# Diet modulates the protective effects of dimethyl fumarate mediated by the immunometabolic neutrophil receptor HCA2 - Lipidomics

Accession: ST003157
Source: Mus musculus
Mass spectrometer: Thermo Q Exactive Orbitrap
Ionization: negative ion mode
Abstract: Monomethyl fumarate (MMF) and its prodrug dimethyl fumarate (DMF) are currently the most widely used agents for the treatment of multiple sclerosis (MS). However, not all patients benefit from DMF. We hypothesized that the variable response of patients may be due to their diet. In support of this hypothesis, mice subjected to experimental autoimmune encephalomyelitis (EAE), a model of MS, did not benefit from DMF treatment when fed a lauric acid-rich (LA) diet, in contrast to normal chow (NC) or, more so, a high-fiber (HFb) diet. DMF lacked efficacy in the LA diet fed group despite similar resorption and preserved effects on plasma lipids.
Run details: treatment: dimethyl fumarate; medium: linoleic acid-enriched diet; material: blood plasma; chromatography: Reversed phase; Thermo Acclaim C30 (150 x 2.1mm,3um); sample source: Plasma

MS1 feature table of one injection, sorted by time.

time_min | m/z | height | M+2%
20.90 | 714.844 | 1.2e5 | -
20.90 | 630.886 | 7.6e4 | -
20.90 | 580.866 | 7.1e4 | -
20.90 | 605.889 | 6.6e4 | -
20.90 | 512.878 | 6.1e4 | -
20.90 | 351.134 | 4.9e4 | -
20.90 | 1177.909 | 4.9e4 | 26
20.90 | 442.894 | 4.7e4 | -
20.90 | 621.620 | 4.6e4 | -
20.90 | 716.842 | 4.2e4 | -
20.90 | 409.311 | 3.8e4 | -
20.95 | 894.799 | 6.4e4 | -
20.95 | 1083.904 | 6.3e4 | 27
20.95 | 1006.879 | 5.6e4 | -
20.95 | 950.877 | 5.0e4 | -
21.00 | 944.865 | 1.3e5 | -
21.00 | 918.849 | 1.3e5 | 27
21.00 | 976.892 | 4.2e4 | -
21.00 | 994.880 | 3.7e4 | -
21.00 | 785.739 | 3.5e4 | -
21.04 | 589.592 | 1.6e5 | -
21.04 | 929.781 | 1.1e5 | 20
21.04 | 759.723 | 6.0e4 | -
21.04 | 1149.951 | 4.6e4 | -
21.09 | 903.766 | 2.2e5 | -
21.09 | 1458.036 | 3.6e4 | -
21.13 | 1123.935 | 6.7e5 | 27
21.13 | 1418.100 | 1.6e5 | 58
21.13 | 1191.923 | 1.1e5 | 30
21.13 | 1486.085 | 3.6e4 | 48
21.18 | 958.880 | 3.8e5 | -
21.18 | 932.865 | 3.2e5 | 24
21.18 | 1097.919 | 1.9e5 | 23
21.18 | 527.447 | 3.9e4 | -
21.27 | 717.583 | 6.9e4 | -
21.27 | 494.911 | 4.2e4 | -
21.31 | 946.881 | 8.6e4 | -
21.31 | 972.896 | 3.9e4 | -
21.35 | 787.755 | 5.6e4 | -
21.35 | 1111.936 | 5.4e4 | 23
21.35 | 931.798 | 5.1e4 | -
21.35 | 649.651 | 4.6e4 | -
21.40 | 1486.163 | 3.6e5 | 58
21.40 | 656.886 | 9.6e4 | -
21.40 | 497.138 | 6.2e4 | -
21.40 | 724.873 | 6.1e4 | -
21.40 | 1554.150 | 5.8e4 | 59
21.40 | 378.153 | 5.7e4 | -
21.40 | 429.150 | 5.7e4 | -
21.40 | 578.869 | 5.5e4 | -
21.40 | 670.901 | 5.3e4 | -
21.40 | 510.881 | 4.9e4 | -
21.40 | 565.126 | 4.2e4 | -
21.40 | 792.860 | 4.1e4 | -
21.40 | 646.857 | 3.8e4 | -
21.40 | 738.889 | 3.5e4 | -
21.45 | 960.893 | 1.2e5 | 27
21.67 | 325.185 | 1.8e5 | -
21.67 | 311.169 | 1.1e5 | -
21.67 | 1126.955 | 5.9e4 | 9
21.67 | 677.682 | 4.4e4 | 14
21.67 | 297.153 | 3.9e4 | -
21.72 | 1554.227 | 2.6e5 | 66
21.72 | 378.154 | 7.6e4 | -
21.72 | 497.139 | 6.8e4 | -
21.72 | 429.151 | 6.3e4 | -
21.72 | 1622.215 | 4.6e4 | 64
21.72 | 351.135 | 3.6e4 | -
21.76 | 588.898 | 7.3e5 | 5
21.76 | 656.887 | 4.6e5 | -
21.76 | 602.914 | 3.2e5 | 5
21.76 | 724.874 | 3.1e5 | -
21.76 | 670.902 | 2.1e5 | -
21.76 | 578.870 | 2.0e5 | 31
21.76 | 792.862 | 1.8e5 | -
21.76 | 738.890 | 1.7e5 | -
21.76 | 646.858 | 1.5e5 | -
21.76 | 510.882 | 1.4e5 | -
21.76 | 714.845 | 1.2e5 | -
21.76 | 860.850 | 9.6e4 | -
21.76 | 806.877 | 9.3e4 | -
21.76 | 782.833 | 9.0e4 | -
21.76 | 565.126 | 8.2e4 | -
21.76 | 698.874 | 7.2e4 | -
21.76 | 592.885 | 7.1e4 | -
21.76 | 521.914 | 6.7e4 | -
21.76 | 874.866 | 6.6e4 | -
21.76 | 616.930 | 6.5e4 | -
21.76 | 660.874 | 6.4e4 | -
21.76 | 633.114 | 6.2e4 | -
21.76 | 648.855 | 5.9e4 | -
21.76 | 632.925 | 5.6e4 | -
21.76 | 701.102 | 5.4e4 | -
21.76 | 524.898 | 5.3e4 | -
21.76 | 564.937 | 5.3e4 | -
21.76 | 850.820 | 5.2e4 | -
21.76 | 728.861 | 5.0e4 | -
21.76 | 512.879 | 4.9e4 | -
21.76 | 684.917 | 4.9e4 | -
21.76 | 796.848 | 4.8e4 | -
21.76 | 942.853 | 4.5e4 | -
21.76 | 496.950 | 4.3e4 | -
21.76 | 766.862 | 4.2e4 | -
21.76 | 716.843 | 4.2e4 | -
21.76 | 645.656 | 3.9e4 | -
21.76 | 700.913 | 3.9e4 | -
21.76 | 996.823 | 3.5e4 | -
22.04 | 315.042 | 8.6e4 | -
22.04 | 821.500 | 3.7e4 | -
22.09 | 497.140 | 8.6e4 | -
22.09 | 429.151 | 6.5e4 | -
22.09 | 378.154 | 6.4e4 | -
22.13 | 832.609 | 1.0e5 | -
22.13 | 616.930 | 9.4e4 | -
22.13 | 686.427 | 7.6e4 | -
22.13 | 769.090 | 7.2e4 | -
22.13 | 676.397 | 6.0e4 | -
22.13 | 714.458 | 5.0e4 | -
22.13 | 648.366 | 4.8e4 | -
22.13 | 770.521 | 4.5e4 | -
22.13 | 646.941 | 4.1e4 | -
22.13 | 704.429 | 4.1e4 | -
22.13 | 742.490 | 3.8e4 | -
22.19 | 698.875 | 1.2e5 | -
22.19 | 836.890 | 6.6e4 | -
22.19 | 892.810 | 4.8e4 | -
22.19 | 1013.817 | 4.7e4 | -
22.19 | 891.859 | 4.5e4 | -
22.19 | 986.878 | 4.2e4 | -
22.19 | 918.891 | 4.1e4 | -
22.24 | 1000.812 | 8.6e4 | -
22.24 | 1054.782 | 8.2e4 | -
22.24 | 894.846 | 4.1e4 | -
22.24 | 663.849 | 4.0e4 | -
22.24 | 908.782 | 3.8e4 | -
22.29 | 714.846 | 3.3e5 | 33
22.29 | 646.858 | 3.1e5 | 33
22.29 | 578.870 | 3.0e5 | -
22.29 | 510.883 | 2.2e5 | 30
22.29 | 384.936 | 1.5e5 | -
22.29 | 316.948 | 1.4e5 | -
22.29 | 660.874 | 1.3e5 | -
22.29 | 592.886 | 1.2e5 | -
22.29 | 580.868 | 1.1e5 | -
22.29 | 633.115 | 7.8e4 | -
22.29 | 905.066 | 7.7e4 | -
22.29 | 564.938 | 7.0e4 | -
22.29 | 524.898 | 6.8e4 | -
22.29 | 636.830 | 6.5e4 | -
22.29 | 780.879 | 6.4e4 | -
22.29 | 568.841 | 6.3e4 | -
22.29 | 704.818 | 6.1e4 | -
22.29 | 706.816 | 5.0e4 | -
22.29 | 442.895 | 4.9e4 | -
22.29 | 595.861 | 4.6e4 | -
22.29 | 840.793 | 4.5e4 | -
22.29 | 851.094 | 4.4e4 | -
22.29 | 774.803 | 4.1e4 | -
22.29 | 960.799 | 4.0e4 | -
22.29 | 1041.042 | 3.6e4 | -
22.29 | 1002.813 | 3.5e4 | -
22.33 | 782.834 | 2.6e5 | 33
22.33 | 850.822 | 2.0e5 | 40
22.33 | 796.849 | 1.4e5 | 35
22.33 | 605.890 | 1.4e5 | -
22.33 | 728.862 | 1.4e5 | 38
22.33 | 673.878 | 1.3e5 | -
22.33 | 864.837 | 1.3e5 | -
22.33 | 741.866 | 1.2e5 | -
22.33 | 766.862 | 1.1e5 | -
22.33 | 932.825 | 1.1e5 | 37
22.33 | 630.888 | 1.0e5 | -
22.33 | 537.902 | 1.0e5 | -
22.33 | 793.868 | 9.4e4 | -
22.33 | 809.853 | 9.2e4 | -
22.33 | 632.926 | 9.0e4 | -
22.33 | 848.866 | 8.7e4 | -
22.33 | 565.127 | 8.4e4 | -
22.33 | 701.103 | 8.0e4 | -
22.33 | 700.914 | 7.6e4 | -
22.33 | 758.870 | 7.6e4 | -
22.33 | 837.078 | 7.5e4 | -
22.33 | 970.827 | 6.7e4 | -
22.33 | 973.054 | 6.1e4 | -
22.33 | 619.906 | 5.9e4 | -
22.33 | 562.899 | 5.9e4 | -
22.33 | 739.895 | 5.9e4 | -
22.33 | 687.893 | 5.5e4 | -
22.33 | 807.884 | 5.4e4 | -
22.33 | 662.871 | 5.4e4 | -
22.33 | 875.871 | 5.2e4 | -
22.33 | 690.883 | 5.1e4 | -
22.33 | 823.870 | 5.0e4 | -
22.33 | 772.806 | 5.0e4 | -
22.33 | 731.836 | 4.8e4 | -
22.33 | 496.950 | 4.6e4 | -
22.33 | 824.821 | 4.5e4 | -
22.33 | 551.918 | 4.5e4 | -
22.33 | 469.914 | 4.1e4 | -
22.33 | 972.867 | 4.0e4 | -
22.33 | 644.904 | 3.8e4 | -
22.33 | 570.839 | 3.8e4 | -
22.33 | 1052.833 | 3.7e4 | -
22.33 | 753.855 | 3.6e4 | -
22.33 | 976.768 | 3.6e4 | -
22.33 | 756.833 | 3.5e4 | -
22.38 | 918.809 | 1.6e5 | 40
22.38 | 986.796 | 1.3e5 | 35
22.38 | 902.839 | 1.0e5 | -
22.38 | 834.851 | 1.0e5 | -
22.38 | 861.856 | 7.2e4 | -
22.38 | 877.840 | 7.0e4 | -
22.38 | 1068.798 | 6.9e4 | -
22.38 | 929.843 | 6.4e4 | -
22.38 | 850.904 | 5.9e4 | -
22.38 | 866.838 | 5.8e4 | -
22.38 | 768.902 | 5.8e4 | -
22.38 | 782.915 | 5.8e4 | -
22.38 | 916.856 | 5.7e4 | -
22.38 | 714.929 | 5.6e4 | -
22.38 | 1136.786 | 5.5e4 | -
22.38 | 904.879 | 5.5e4 | -
22.38 | 712.891 | 5.4e4 | -
22.38 | 984.844 | 5.3e4 | -
22.38 | 1038.816 | 4.9e4 | -
22.38 | 755.881 | 4.6e4 | -
22.38 | 1082.814 | 4.3e4 | -
22.38 | 1056.779 | 4.2e4 | -
22.38 | 1040.855 | 3.8e4 | -
22.38 | 1027.837 | 3.6e4 | -
22.38 | 959.847 | 3.5e4 | -
22.38 | 799.823 | 3.5e4 | -
22.43 | 945.827 | 6.3e4 | -
22.51 | 311.202 | 5.3e4 | -
23.19 | 459.328 | 6.8e4 | -
23.66 | 976.850 | 3.6e4 | -
23.78 | 799.872 | 4.5e4 | -
23.86 | 862.849 | 3.8e4 | -
23.98 | 998.820 | 3.8e4 | -
24.03 | 1030.823 | 4.0e4 | -
24.08 | 1190.756 | 4.5e4 | -
24.08 | 962.835 | 4.3e4 | -
24.10 | 908.862 | 3.6e4 | -
24.29 | 1003.834 | 3.5e4 | -
24.44 | 771.523 | 3.6e4 | -
25.06 | 1258.745 | 4.4e4 | -
25.08 | 840.874 | 3.9e4 | -
25.10 | 731.883 | 4.7e4 | -
25.22 | 1081.803 | 3.9e4 | -
25.24 | 1137.928 | 4.0e4 | -
25.46 | 969.840 | 3.9e4 | -
25.48 | 935.846 | 4.0e4 | -
25.64 | 1122.769 | 5.3e4 | -
25.66 | 1340.749 | 3.6e4 | -
25.76 | 1192.988 | 4.7e4 | -
25.76 | 1249.050 | 3.9e4 | -
25.76 | 1126.896 | 3.5e4 | -
25.78 | 1222.022 | 3.6e4 | -
25.90 | 566.901 | 4.4e4 | -
25.90 | 702.877 | 3.7e4 | -
26.15 | 1217.778 | 3.7e4 | -
26.20 | 1182.960 | 3.9e4 | -
26.22 | 1154.929 | 3.7e4 | -
26.24 | 1165.959 | 4.0e4 | -
26.35 | 560.904 | 3.5e4 | -
26.40 | 1272.760 | 4.0e4 | -
26.91 | 634.889 | 4.8e4 | -
27.00 | 833.864 | 4.9e4 | -
27.20 | 1164.957 | 4.8e4 | -
27.20 | 867.857 | 3.8e4 | -
27.20 | 1149.790 | 3.7e4 | -
27.23 | 1136.925 | 4.4e4 | -
27.59 | 1193.991 | 4.6e4 | -
27.59 | 1277.082 | 3.7e4 | -
27.59 | 1250.053 | 3.5e4 | -
27.68 | 1011.845 | 3.8e4 | -
27.68 | 702.876 | 3.6e4 | -
28.21 | 634.889 | 4.1e4 | -
28.32 | 1133.801 | 3.9e4 | -
28.66 | 1201.786 | 3.8e4 | -
28.82 | 1165.958 | 3.5e4 | -
28.84 | 567.856 | 7.3e4 | -
28.84 | 553.840 | 5.4e4 | -
28.84 | 581.871 | 5.1e4 | -
28.84 | 380.922 | 3.7e4 | -
28.86 | 1221.018 | 4.1e4 | -
29.59 | 997.831 | 5.2e4 | -
30.26 | 1037.826 | 4.1e4 | -
30.51 | 1269.771 | 3.6e4 | -
31.13 | 746.512 | 4.0e4 | -
31.18 | 634.889 | 3.9e4 | -
31.54 | 434.893 | 4.0e4 | -
31.54 | 793.839 | 3.6e4 | -
31.90 | 566.901 | 4.2e4 | -
32.63 | 929.820 | 3.6e4 | -
32.72 | 1465.970 | 1.2e5 | -
32.72 | 1565.963 | 1.1e5 | -
32.72 | 1365.976 | 9.5e4 | -
32.72 | 1265.983 | 4.6e4 | -
32.87 | 1147.814 | 3.5e4 | -
33.03 | 684.747 | 5.7e4 | -
33.03 | 656.716 | 4.1e4 | -
33.25 | 827.586 | 3.6e4 | -
33.61 | 589.879 | 5.0e4 | -
33.96 | 854.614 | 4.4e4 | -
33.96 | 1037.825 | 3.9e4 | -
33.99 | 861.828 | 4.4e4 | -
34.21 | 978.760 | 3.8e4 | -
34.43 | 793.840 | 3.9e4 | -
34.50 | 686.426 | 3.5e5 | 13
34.50 | 676.397 | 3.4e5 | 42
34.50 | 648.366 | 2.5e5 | 36
34.50 | 704.428 | 2.5e5 | 38
34.50 | 714.457 | 2.4e5 | -
34.50 | 658.395 | 2.1e5 | -
34.50 | 571.850 | 1.9e5 | -
34.50 | 352.854 | 1.8e5 | -
34.50 | 732.460 | 1.7e5 | 37
34.50 | 742.489 | 1.7e5 | -
34.50 | 366.869 | 1.5e5 | -
34.50 | 557.834 | 1.3e5 | -
34.50 | 438.099 | 1.3e5 | -
34.50 | 760.491 | 1.2e5 | 39
34.50 | 770.520 | 1.2e5 | -
34.50 | 700.478 | 1.1e5 | -
34.50 | 798.551 | 1.0e5 | -
34.50 | 666.368 | 9.4e4 | 70
34.50 | 788.522 | 9.1e4 | 41
34.50 | 434.857 | 8.8e4 | -
34.50 | 428.070 | 8.7e4 | -
34.50 | 816.553 | 7.7e4 | -
34.50 | 366.906 | 7.7e4 | -
34.50 | 690.449 | 7.5e4 | 27
34.50 | 567.855 | 7.4e4 | -
34.50 | 553.840 | 6.6e4 | -
34.50 | 672.446 | 6.5e4 | -
34.50 | 728.509 | 6.5e4 | -
34.50 | 638.337 | 6.5e4 | 66
34.50 | 670.731 | 6.4e4 | -
34.50 | 826.583 | 6.2e4 | -
34.50 | 728.474 | 6.0e4 | -
34.50 | 694.400 | 6.0e4 | 79
34.50 | 551.785 | 5.8e4 | -
34.50 | 722.431 | 5.7e4 | -
34.50 | 844.585 | 5.5e4 | -
34.50 | 581.871 | 5.3e4 | 47
34.50 | 684.747 | 4.9e4 | -
34.50 | 756.541 | 4.8e4 | -
34.50 | 672.411 | 4.7e4 | -
34.50 | 718.480 | 4.6e4 | -
34.50 | 690.414 | 4.6e4 | -
34.50 | 569.855 | 4.2e4 | -
34.50 | 756.505 | 4.0e4 | -
34.50 | 380.922 | 4.0e4 | -
34.50 | 662.418 | 3.9e4 | -
34.50 | 872.617 | 3.8e4 | -
34.50 | 599.881 | 3.8e4 | -
34.50 | 656.716 | 3.5e4 | -
34.52 | 725.853 | 5.1e4 | -
34.54 | 638.821 | 4.9e4 | -
34.57 | 634.889 | 3.6e4 | -
34.57 | 702.877 | 3.5e4 | -
35.03 | 697.888 | 4.0e4 | -
35.05 | 1108.894 | 3.7e4 | -
35.28 | 997.829 | 4.5e4 | -
35.41 | 867.857 | 4.7e4 | -
35.63 | 1065.812 | 5.0e4 | -
35.77 | 910.772 | 3.7e4 | -
35.79 | 793.840 | 5.0e4 | -
35.88 | 1066.804 | 3.9e4 | -
35.97 | 556.816 | 3.6e4 | -
36.24 | 670.731 | 7.0e4 | -
36.24 | 624.804 | 5.4e4 | -
36.24 | 687.760 | 4.3e4 | -
36.24 | 528.816 | 3.6e4 | -
36.26 | 585.866 | 9.0e4 | -
36.26 | 488.829 | 4.9e4 | -
36.26 | 861.827 | 3.9e4 | -
36.26 | 599.881 | 3.5e4 | -
36.26 | 882.645 | 3.5e4 | -
36.34 | 1066.806 | 3.8e4 | -
36.34 | 1540.721 | 3.8e4 | -
36.59 | 674.726 | 4.3e4 | -
36.64 | 657.866 | 5.9e4 | -
36.66 | 575.864 | 5.3e4 | -
36.66 | 483.797 | 5.0e4 | -
36.66 | 502.845 | 4.1e4 | -
36.68 | 420.841 | 1.2e5 | -
36.68 | 779.827 | 6.4e4 | -
36.68 | 915.801 | 5.1e4 | -
36.68 | 537.769 | 4.8e4 | -
36.68 | 503.882 | 4.7e4 | -
36.68 | 619.772 | 4.6e4 | -
36.68 | 639.858 | 3.6e4 | -
36.70 | 928.836 | 8.8e5 | -
36.70 | 996.823 | 7.6e5 | 7
36.70 | 738.889 | 6.8e5 | -
36.70 | 602.913 | 6.2e5 | -
36.70 | 1064.810 | 6.0e5 | -
36.70 | 806.876 | 5.8e5 | -
